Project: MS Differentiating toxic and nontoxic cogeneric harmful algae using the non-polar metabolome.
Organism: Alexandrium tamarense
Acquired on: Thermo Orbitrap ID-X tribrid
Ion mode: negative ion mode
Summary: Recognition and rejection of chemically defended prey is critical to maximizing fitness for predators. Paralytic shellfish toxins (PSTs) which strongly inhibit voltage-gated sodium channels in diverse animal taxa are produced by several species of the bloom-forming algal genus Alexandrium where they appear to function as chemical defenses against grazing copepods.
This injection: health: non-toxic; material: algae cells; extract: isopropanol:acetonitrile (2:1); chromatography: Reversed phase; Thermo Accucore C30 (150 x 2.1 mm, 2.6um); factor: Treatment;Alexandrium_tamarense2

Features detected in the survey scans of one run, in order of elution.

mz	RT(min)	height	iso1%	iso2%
327.191	1.72	1.3e5	-	-
441.323	1.73	6.5e5	26	-
1144.680	1.73	3.3e5	75	34
457.318	1.73	2.5e5	-	-
495.334	1.73	2.2e5	-	-
469.318	1.73	1.9e5	46	-
445.242	1.73	1.8e5	-	-
720.344	1.73	1.8e5	44	-
498.235	1.73	1.6e5	-	-
441.253	1.73	1.5e5	-	-
485.349	1.73	1.5e5	-	-
501.287	1.73	1.4e5	-	-
327.254	1.73	3.2e5	-	-
465.323	1.73	1.8e5	-	-
513.344	1.74	2.0e5	32	-
702.442	1.75	3.8e5	-	-
673.414	1.75	3.5e5	32	-
393.228	1.75	2.8e5	29	-
537.381	1.75	2.3e5	-	-
383.199	1.75	1.6e5	-	-
573.283	1.75	1.5e5	51	-
559.312	1.76	7.4e5	34	-
447.148	1.76	3.2e5	-	-
569.369	1.76	1.5e5	-	-
577.301	1.77	6.2e5	46	-
666.386	1.77	4.9e5	38	-
353.215	1.77	3.5e5	-	-
421.220	1.77	3.2e5	-	-
504.147	1.77	2.6e5	-	-
447.221	1.77	1.9e5	-	-
339.254	1.78	5.4e5	-	-
385.296	1.78	5.2e5	-	-
565.378	1.78	1.8e5	-	-
713.951	1.78	1.5e5	-	-
250.145	1.79	3.8e5	17	-
523.350	1.79	2.0e5	-	-
719.365	1.79	1.8e5	37	-
368.999	1.79	1.3e5	-	-
311.259	1.80	2.4e5	-	-
520.350	1.81	5.5e5	32	-
691.349	1.81	4.6e5	42	-
423.312	1.81	3.4e5	-	-
705.454	1.81	3.0e5	39	-
653.301	1.81	2.3e5	-	-
499.269	1.81	2.1e5	-	-
200.859	1.81	2.0e5	-	-
415.249	1.81	1.8e5	-	-
623.273	1.81	1.8e5	-	-
611.356	1.81	1.8e5	40	-
168.836	1.81	1.8e5	-	-
506.162	1.82	3.8e5	22	-
451.226	1.82	1.8e5	-	-
371.316	1.82	1.7e5	-	-
443.338	1.82	1.7e5	-	-
423.236	1.83	6.9e5	26	-
353.215	1.83	5.7e5	18	-
383.259	1.83	5.5e5	41	-
515.266	1.83	4.3e5	28	-
341.269	1.83	4.1e5	-	-
481.258	1.83	3.4e5	-	-
453.323	1.83	2.8e5	27	-
675.248	1.83	2.6e5	-	-
367.216	1.83	2.6e5	-	-
379.285	1.83	2.5e5	26	-
909.450	1.83	2.3e5	-	-
509.349	1.83	2.1e5	41	-
655.168	1.83	2.0e5	52	-
561.270	1.83	2.0e5	-	-
349.205	1.83	1.9e5	-	-
397.169	1.83	1.8e5	-	-
429.322	1.83	1.4e5	-	-
411.312	1.84	6.6e5	28	-
551.243	1.84	4.8e5	35	31
608.380	1.84	4.3e5	35	-
483.333	1.84	3.5e5	29	-
541.376	1.84	2.2e5	-	-
609.400	1.84	1.5e5	-	-
523.365	1.85	3.0e5	38	-
449.236	1.85	2.6e5	33	-
527.360	1.85	2.5e5	-	-
539.360	1.85	2.1e5	31	-
647.185	1.85	1.9e5	-	-
403.195	1.85	1.6e5	-	-
507.274	1.85	7.2e5	23	-
712.947	1.85	6.6e5	-	-
385.215	1.85	6.5e5	-	-
395.244	1.85	5.4e5	26	36
764.396	1.85	4.1e5	45	-
497.349	1.85	4.0e5	-	-
418.263	1.85	3.5e5	24	-
303.200	1.85	3.1e5	-	-
313.239	1.85	2.6e5	-	-
533.209	1.85	2.2e5	40	55
487.203	1.85	1.7e5	-	-
795.418	1.85	1.7e5	-	-
297.244	1.86	7.1e5	26	-
437.328	1.86	3.2e5	36	-
553.376	1.86	2.7e5	36	-
395.153	1.86	2.5e5	-	-
689.446	1.86	2.4e5	50	-
387.212	1.86	2.1e5	-	-
525.177	1.86	1.8e5	-	-
173.436	1.86	1.8e5	-	-
637.372	1.86	1.7e5	-	-
523.180	1.86	1.6e5	-	-
1049.533	1.86	1.6e5	94	-
784.994	1.86	1.5e5	-	-
923.465	1.86	1.4e5	-	-
159.975	1.87	6.6e5	-	-
861.434	1.87	4.5e5	33	-
602.352	1.87	3.2e5	30	-
156.981	1.87	2.6e5	-	-
341.206	1.87	2.4e5	-	-
353.212	1.87	2.0e5	-	-
342.199	1.87	1.7e5	-	-
583.385	1.87	1.7e5	44	-
733.381	1.87	1.6e5	-	-
719.470	1.87	1.3e5	-	-
458.236	1.88	2.2e5	-	-
257.213	1.88	2.2e5	-	-
659.236	1.88	1.6e5	-	-
753.410	1.88	1.4e5	-	-
474.344	1.89	3.3e5	23	-
629.225	1.89	1.7e5	-	-
1024.736	1.89	1.6e5	-	-
581.300	1.89	1.5e5	-	-
477.126	1.90	3.9e5	-	-
299.099	1.90	1.8e5	-	-
457.354	1.90	1.3e5	-	-
869.548	1.91	7.3e5	50	-
823.543	1.91	6.8e5	43	-
353.269	1.91	6.7e5	23	-
491.194	1.91	1.6e5	-	-
427.286	1.92	2.8e5	24	-
717.408	1.92	2.3e5	-	-
919.414	1.92	2.1e5	70	-
935.465	1.92	1.7e5	-	-
367.231	1.93	3.5e5	-	-
264.161	1.93	1.7e5	-	-
461.268	1.93	1.4e5	-	-
483.274	1.94	3.4e5	27	-
737.172	1.94	2.5e5	41	-
381.247	1.94	2.3e5	-	-
327.254	1.94	2.2e5	-	-
963.387	1.94	2.0e5	52	-
383.223	1.94	1.7e5	-	-
875.384	1.94	1.6e5	-	-
580.361	1.94	1.4e5	-	-
897.372	1.95	8.8e5	62	12
536.345	1.95	6.7e5	33	-
402.114	1.95	2.2e5	-	-
1158.552	1.96	4.9e5	74	30
543.334	1.96	3.3e5	-	-
1299.541	1.96	2.7e5	85	46
417.211	1.96	2.3e5	-	-
588.375	1.97	3.0e5	35	-
828.567	1.97	2.5e5	63	-
559.327	1.97	1.9e5	-	-
457.296	1.97	1.8e5	-	-
547.380	1.97	1.4e5	-	-
451.343	1.98	5.0e5	-	-
762.553	1.98	2.6e5	46	-
823.443	1.98	1.7e5	-	-
579.390	1.98	1.3e5	-	-
544.290	1.98	1.3e5	-	-
716.393	1.99	4.7e5	74	-
229.196	1.99	2.4e5	-	-
509.290	2.00	9.2e5	25	-
602.352	2.00	8.0e5	-	-
476.302	2.00	7.1e5	30	-
649.447	2.00	2.1e5	46	-
430.297	2.00	1.7e5	-	-
961.579	2.00	1.7e5	-	-
524.337	2.01	8.1e5	29	33
759.501	2.01	6.9e5	55	-
1513.099	2.01	6.3e5	70	31
271.228	2.01	3.8e5	-	-
699.381	2.01	3.2e5	34	-
1654.088	2.01	2.9e5	115	62
457.260	2.01	2.5e5	-	-
1796.078	2.01	2.2e5	-	-
449.252	2.01	2.0e5	42	-
1091.719	2.01	2.0e5	60	-
758.505	2.01	1.9e5	-	-
720.400	2.01	1.6e5	-	-
369.243	2.01	1.4e5	-	-
429.286	2.02	3.4e5	29	-
629.348	2.02	3.2e5	43	-
1305.710	2.02	2.3e5	104	-
241.011	2.02	1.4e5	-	-
747.396	2.02	1.3e5	-	-
421.260	2.03	4.2e5	29	-
381.231	2.03	3.6e5	30	-
1235.717	2.03	2.2e5	93	-
1550.893	2.03	2.0e5	66	-
709.384	2.04	7.0e5	44	-
397.260	2.04	3.2e5	-	-
734.505	2.04	2.7e5	-	-
990.531	2.04	1.7e5	91	-
1306.212	2.04	1.7e5	146	-
